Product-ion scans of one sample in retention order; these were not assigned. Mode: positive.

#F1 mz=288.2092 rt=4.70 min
130.066, 3
146.062, 13
147.069, 16
159.068, 6
162.055, 3
174.055, 7
175.065, 99
176.068, 16
186.057, 91
187.060, 12
188.072, 41
189.077, 10
200.073, 5
201.078, 4
202.089, 11
286.183, 100

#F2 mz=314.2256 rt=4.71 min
130.069, 6
146.062, 10
147.068, 7
158.061, 15
159.069, 100
160.077, 18
162.056, 21
172.077, 35
173.082, 14
174.054, 12
175.064, 43
176.070, 14
183.071, 7
184.078, 70
185.084, 35
186.094, 24
188.071, 33
189.079, 10
196.077, 16
197.079, 4
198.091, 31
199.096, 10
200.071, 5
202.087, 9
210.094, 9
211.097, 5
212.107, 11
216.105, 9
224.105, 5
226.121, 5
230.118, 5
268.171, 4
284.206, 4
296.203, 19
297.200, 6
312.198, 16

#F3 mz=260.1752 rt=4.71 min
131.071, 9
146.059, 11
147.072, 9
148.066, 7
162.056, 7
170.063, 9
175.064, 100
176.066, 8
186.059, 20
187.059, 9
188.076, 10
198.088, 7
201.078, 9
258.145, 5

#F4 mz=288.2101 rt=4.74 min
146.062, 12
147.069, 15
174.057, 3
175.065, 100
176.069, 12
186.057, 29
187.059, 3
188.073, 37
189.076, 8
202.086, 5
286.182, 36

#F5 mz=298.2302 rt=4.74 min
145.052, 4
158.065, 6
159.070, 100
160.075, 15
172.077, 77
173.083, 23
177.045, 3
183.071, 5
184.076, 9
185.084, 6
186.092, 8
198.092, 9
200.108, 4
210.091, 6
296.203, 18

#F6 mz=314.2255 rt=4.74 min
130.066, 7
132.050, 5
144.043, 4
145.053, 3
146.060, 14
156.079, 4
158.062, 32
159.069, 100
160.076, 24
162.057, 19
172.077, 48
173.083, 6
174.058, 14
175.064, 44
176.072, 11
183.068, 8
184.077, 71
185.086, 20
186.088, 13
188.071, 26
196.077, 20
197.085, 6
198.091, 23
199.103, 4
200.103, 6
202.087, 10
209.087, 4
210.095, 7
211.098, 5
212.106, 15
214.097, 3
216.102, 9
224.107, 11
240.138, 11
296.202, 16
312.201, 17

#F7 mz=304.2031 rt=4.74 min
93.060, 6
142.063, 5
146.062, 13
147.069, 20
159.069, 26
160.049, 5
161.043, 8
163.063, 7
170.088, 5
172.073, 7
174.060, 5
175.062, 100
176.072, 8
177.052, 6
186.091, 19
188.070, 15
189.076, 17
191.064, 4
199.087, 6
201.114, 4
202.084, 15
212.117, 9
214.089, 16
220.213, 8
230.102, 4
236.126, 7
244.126, 5
256.163, 6
268.310, 6
270.183, 4
275.140, 6
284.194, 5
286.181, 9
287.185, 4
301.239, 18
302.206, 43

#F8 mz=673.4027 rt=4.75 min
169.055, 6
200.987, 5
202.082, 8
211.132, 18
213.139, 9
257.102, 7
269.105, 4
272.198, 5
288.190, 5
289.132, 4
295.968, 5
297.241, 5
315.105, 100
316.106, 21
316.216, 5
330.057, 4
333.126, 8
341.232, 7
357.218, 4
379.238, 8
381.263, 81
382.275, 12
383.288, 4
391.152, 6
477.231, 4
492.360, 5
503.244, 20
504.244, 6
527.323, 14
528.311, 7
539.251, 5
576.156, 5

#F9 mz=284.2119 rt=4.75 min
146.062, 7
159.069, 3
174.056, 8
175.064, 42
176.069, 3
184.078, 5
185.083, 4
186.057, 100
187.059, 4
188.070, 20
189.076, 4
200.075, 8
201.080, 5
202.086, 7

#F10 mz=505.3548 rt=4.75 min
97.068, 7
109.102, 7
115.078, 4
135.121, 16
153.127, 100
154.135, 6
156.107, 4
171.141, 24
245.103, 3
288.894, 5
433.182, 3

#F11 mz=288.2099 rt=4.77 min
146.061, 9
147.069, 20
175.064, 100
176.068, 14
186.056, 38
187.059, 5
188.072, 31
189.077, 8
200.075, 4
202.087, 6
286.182, 45

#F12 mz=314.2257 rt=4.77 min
132.049, 3
144.047, 4
145.049, 5
146.060, 11
147.063, 4
156.080, 5
158.060, 26
159.069, 100
160.074, 24
162.056, 32
172.076, 57
173.080, 11
174.057, 15
175.064, 38
176.070, 19
183.069, 14
184.076, 39
185.082, 16
186.087, 8
188.070, 22
189.078, 6
196.079, 10
197.080, 3
198.091, 28
199.098, 7
200.108, 5
202.086, 10
210.093, 7
211.100, 4
212.105, 12
216.105, 9
224.107, 4
226.121, 4
230.119, 7
296.204, 17
312.206, 5

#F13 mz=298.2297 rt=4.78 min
145.051, 3
146.059, 11
158.065, 5
159.068, 100
160.073, 13
172.077, 87
173.081, 19
174.064, 9
175.062, 16
176.065, 5
183.071, 8
184.077, 19
185.082, 14
186.090, 16
187.091, 4
196.079, 3
198.092, 9
199.099, 3
200.104, 6
210.089, 15
211.107, 5
226.126, 3
296.204, 23

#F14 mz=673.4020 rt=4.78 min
113.096, 6
129.057, 7
147.082, 7
163.079, 7
185.016, 6
211.133, 38
216.098, 6
219.022, 6
239.102, 6
253.070, 6
269.104, 10
288.202, 10
291.151, 6
302.217, 7
305.138, 8
305.216, 7
314.224, 7
315.111, 63
315.219, 6
316.106, 9
333.116, 18
339.209, 7
357.193, 15
371.732, 7
379.258, 6
381.259, 100
382.260, 33
383.248, 7
442.222, 7
443.362, 6
503.245, 22
525.251, 10
527.327, 31
528.315, 5
529.320, 13
537.201, 7

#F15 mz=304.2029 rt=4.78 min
119.077, 5
130.073, 3
146.064, 7
147.070, 5
148.058, 5
158.060, 5
159.069, 21
160.076, 4
162.055, 8
172.072, 6
173.084, 11
174.059, 10
175.063, 100
186.101, 3
187.106, 4
188.073, 15
189.075, 5
190.070, 4
198.097, 8
201.077, 7
202.085, 13
203.098, 5
209.100, 3
214.095, 7
214.200, 5
215.086, 4
216.123, 4
228.095, 3
230.121, 6
245.122, 4
284.210, 3
286.183, 6
288.178, 5
301.229, 5
302.211, 46

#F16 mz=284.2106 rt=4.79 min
146.062, 7
147.069, 4
159.070, 3
174.058, 8
175.064, 29
184.076, 5
185.084, 3
186.057, 100
187.056, 5
188.072, 12
189.079, 3
200.072, 4
201.080, 5
202.089, 8
214.086, 4

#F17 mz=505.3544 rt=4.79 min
71.049, 6
84.089, 4
93.072, 5
95.044, 3
95.090, 5
107.089, 8
111.119, 5
115.077, 4
135.119, 33
146.997, 4
153.129, 100
154.137, 5
158.200, 4
163.152, 5
171.137, 57
172.139, 9
189.144, 4
201.005, 4
230.034, 4
305.239, 4
384.160, 5
385.161, 5
413.160, 4
503.352, 4

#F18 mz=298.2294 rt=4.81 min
81.071, 5
144.052, 4
146.060, 12
147.070, 10
149.995, 5
158.059, 5
159.069, 100
160.069, 19
161.075, 5
166.072, 6
168.074, 5
172.075, 69
173.081, 17
175.061, 17
177.051, 4
183.066, 10
184.078, 67
185.084, 62
186.082, 20
187.097, 5
188.068, 18
189.078, 4
196.074, 26
197.089, 13
198.087, 40
199.093, 4
200.080, 8
202.104, 4
210.092, 21
211.096, 16
212.108, 16
216.107, 7
224.107, 5
228.171, 4
268.163, 5
296.203, 64

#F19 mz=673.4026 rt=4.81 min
127.038, 6
129.057, 7
161.123, 8
170.054, 5
187.056, 12
187.224, 10
189.148, 6
205.037, 12
211.130, 12
227.085, 6
229.116, 7
257.060, 6
274.241, 9
276.928, 6
288.202, 6
315.102, 55
316.107, 11
333.112, 14
334.098, 11
357.187, 11
358.181, 6
381.259, 100
382.261, 21
384.322, 6
391.138, 7
409.217, 5
423.260, 6
451.329, 6
461.090, 9
503.244, 17
504.245, 11
505.227, 11
527.314, 32
528.313, 21
544.278, 6
626.312, 6

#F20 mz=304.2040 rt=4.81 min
117.069, 4
146.058, 5
147.067, 17
148.066, 3
159.071, 8
160.068, 3
161.079, 3
162.057, 7
174.056, 3
175.063, 100
176.070, 15
186.079, 4
188.072, 8
189.083, 6
202.086, 20
212.069, 4
216.093, 3
229.102, 3
230.125, 5
236.115, 5
245.122, 3
249.100, 4
294.182, 3
301.235, 10
302.210, 43

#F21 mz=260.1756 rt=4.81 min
130.066, 18
133.052, 8
141.054, 9
146.057, 19
147.062, 15
158.063, 12
175.063, 100
186.060, 25
188.072, 51
200.112, 7
202.090, 8
218.097, 11
235.098, 6
242.137, 11
258.160, 11

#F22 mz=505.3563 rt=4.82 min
85.032, 5
95.087, 5
107.085, 5
109.106, 6
115.077, 6
125.141, 8
135.119, 25
136.124, 5
153.126, 100
154.131, 16
171.140, 37
172.139, 5
189.148, 6
199.174, 3
277.162, 3
286.180, 5
300.955, 4
310.686, 5
312.182, 7
330.206, 5
433.167, 4

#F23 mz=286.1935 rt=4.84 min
146.061, 13
147.069, 7
174.055, 7
175.065, 58
176.069, 6
186.057, 100
187.060, 11
188.073, 23
189.078, 7
200.072, 7
201.081, 4
202.088, 7

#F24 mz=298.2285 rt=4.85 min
103.054, 4
120.046, 5
129.072, 6
130.061, 6
145.049, 5
146.060, 5
147.076, 4
158.056, 7
159.069, 100
160.075, 10
165.063, 3
168.082, 9
170.105, 4
172.076, 80
173.090, 4
174.056, 3
175.061, 4
184.077, 84
185.082, 50
186.090, 26
196.084, 3
198.092, 21
199.094, 7
206.098, 4
210.094, 14
211.091, 12
214.119, 7
225.111, 4
242.148, 5
244.275, 3
256.175, 4
279.204, 4
283.041, 5
295.211, 4
296.200, 31

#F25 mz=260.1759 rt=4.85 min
146.064, 36
147.066, 44
159.067, 16
174.051, 17
175.066, 100
176.062, 35
186.062, 12
188.085, 45
200.064, 24
201.078, 15

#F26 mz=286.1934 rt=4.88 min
146.061, 7
147.069, 5
174.057, 5
175.065, 31
176.068, 4
186.058, 100
187.060, 9
188.071, 15
200.072, 6
201.078, 3
202.087, 6

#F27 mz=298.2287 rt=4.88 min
132.083, 4
148.921, 3
156.075, 3
158.064, 9
159.069, 100
160.072, 12
168.084, 8
169.087, 5
172.076, 46
173.080, 11
174.052, 5
183.071, 8
184.076, 87
185.084, 48
186.087, 15
188.078, 4
196.071, 3
197.087, 6
198.094, 9
199.098, 4
210.088, 10
211.092, 4
264.285, 5
296.199, 13

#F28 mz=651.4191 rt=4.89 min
85.030, 4
111.046, 4
111.118, 3
129.055, 8
135.118, 24
147.064, 4
153.056, 10
153.129, 100
154.136, 6
171.139, 92
172.144, 7
189.149, 10
201.074, 3
239.094, 7
257.105, 6
275.111, 6
293.123, 5

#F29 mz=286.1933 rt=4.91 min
146.062, 8
147.069, 4
174.057, 5
175.064, 46
176.070, 4
186.057, 100
187.058, 12
188.072, 15
189.079, 4
200.073, 8
201.080, 6
202.088, 7

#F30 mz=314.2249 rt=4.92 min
119.068, 5
130.066, 5
145.051, 6
146.061, 28
147.068, 19
148.075, 7
156.081, 11
158.061, 4
159.067, 51
160.076, 14
162.056, 22
170.097, 5
172.078, 30
174.056, 34
175.065, 100
176.071, 19
183.066, 14
184.077, 17
185.088, 6
188.073, 71
189.076, 10
192.069, 5
196.075, 4
198.095, 26
199.069, 7
200.074, 8
202.089, 11
210.095, 7
212.104, 6
216.105, 7
224.110, 6
227.104, 4
228.109, 4
254.147, 6
296.205, 9
312.214, 12

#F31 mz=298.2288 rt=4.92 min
117.057, 3
146.064, 3
158.063, 4
159.069, 100
160.070, 7
168.082, 15
170.063, 5
172.077, 48
173.079, 8
183.068, 8
184.077, 86
185.083, 80
186.090, 30
197.083, 5
198.093, 16
199.067, 4
210.095, 6
211.102, 4
212.109, 4
214.121, 5
228.140, 4
294.227, 3
296.201, 22

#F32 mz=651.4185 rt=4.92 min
97.064, 4
111.046, 6
111.116, 3
129.058, 3
135.119, 16
153.129, 100
154.132, 7
171.069, 4
171.140, 86
172.141, 7
189.150, 6
239.090, 6
275.115, 6
293.124, 4

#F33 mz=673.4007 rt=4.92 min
85.027, 5
124.992, 6
130.059, 6
134.997, 6
147.068, 7
154.130, 6
155.137, 6
169.051, 6
187.060, 9
201.078, 5
203.026, 13
211.125, 11
227.096, 6
264.047, 5
286.180, 8
295.113, 5
303.017, 7
306.131, 6
315.107, 100
316.105, 10
333.114, 32
357.196, 14
373.185, 5
374.159, 5
381.261, 97
382.265, 37
391.158, 9
397.100, 5
409.103, 5
417.683, 8
503.244, 44
527.318, 40
528.320, 9
543.271, 7
562.288, 5
588.183, 5

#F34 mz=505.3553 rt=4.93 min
93.072, 9
98.069, 5
101.061, 5
107.085, 5
109.104, 8
111.119, 4
135.118, 29
153.128, 100
154.136, 15
163.145, 4
171.139, 54
172.140, 4
273.114, 4
276.156, 3
289.067, 4

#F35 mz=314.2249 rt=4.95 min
130.068, 6
132.046, 5
134.064, 3
145.049, 5
146.062, 21
147.067, 9
158.062, 6
159.069, 70
160.073, 8
162.058, 16
163.062, 3
172.077, 21
173.082, 7
174.056, 13
175.065, 100
176.069, 23
183.073, 4
184.074, 18
185.082, 9
187.066, 5
188.071, 51
189.075, 9
196.077, 12
197.085, 6
198.093, 41
199.087, 9
202.089, 15
210.090, 7
212.104, 5
216.100, 4
240.141, 4
270.177, 3
298.225, 6
312.209, 13

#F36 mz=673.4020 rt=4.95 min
84.054, 6
135.115, 5
153.064, 9
153.127, 8
169.043, 11
179.146, 6
180.056, 6
183.097, 6
201.009, 8
211.130, 16
219.014, 5
227.047, 6
233.031, 5
251.107, 9
253.903, 6
263.040, 6
276.124, 7
287.195, 7
315.107, 85
316.113, 14
333.110, 18
357.180, 13
381.262, 100
382.263, 49
383.263, 6
410.187, 5
430.851, 8
503.245, 51
504.251, 18
527.318, 58
528.328, 13
529.328, 9
537.226, 6
538.216, 7
545.427, 6
561.290, 6

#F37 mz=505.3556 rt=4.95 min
85.033, 3
95.088, 3
107.083, 5
135.118, 19
136.125, 7
153.128, 100
154.132, 11
171.137, 56

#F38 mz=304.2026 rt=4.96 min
130.062, 4
132.051, 5
146.071, 15
147.067, 11
159.068, 35
160.065, 19
161.075, 17
163.055, 6
170.072, 5
172.073, 21
173.081, 7
174.052, 5
175.063, 100
176.073, 16
178.052, 9
186.064, 7
187.088, 7
188.070, 22
189.076, 17
190.035, 5
199.075, 7
202.084, 25
209.027, 5
212.237, 5
215.098, 5
216.090, 5
247.143, 5
270.183, 6
284.164, 7
285.208, 5
286.178, 7
287.181, 5
300.216, 7
301.237, 84
301.849, 5
302.223, 35

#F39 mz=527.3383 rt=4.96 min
123.082, 9
153.127, 9
158.080, 12
159.067, 8
179.142, 11
204.026, 9
209.083, 12
211.131, 100
212.135, 11
221.103, 10
239.093, 7
242.059, 11
242.158, 10
243.052, 7
256.162, 7
270.183, 7
315.152, 9
316.217, 10
329.131, 7
334.752, 13
339.175, 8
353.204, 9
357.190, 80
358.186, 7
381.260, 66
382.273, 10
383.265, 20
389.301, 6
398.867, 11
423.290, 8
475.840, 10

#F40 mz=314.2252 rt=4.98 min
146.062, 30
147.067, 15
158.062, 7
159.070, 45
160.075, 8
162.056, 14
172.077, 14
173.084, 3
174.056, 21
175.064, 100
176.067, 12
183.068, 7
184.077, 16
185.085, 7
186.068, 8
188.072, 43
189.077, 16
198.090, 23
199.094, 4
202.087, 7
212.100, 3
213.083, 3
216.103, 3
226.121, 3
240.138, 5
298.216, 5
312.225, 19

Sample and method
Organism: Pseudomonas aeruginosa
Instrument: microTOF LC
Study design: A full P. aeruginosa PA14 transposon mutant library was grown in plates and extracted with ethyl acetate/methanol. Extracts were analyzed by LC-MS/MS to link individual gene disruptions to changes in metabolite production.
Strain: PA14
Extract: ethyl acetate/methanol
Genotype: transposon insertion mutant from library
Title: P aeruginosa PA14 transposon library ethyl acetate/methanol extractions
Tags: proteomics
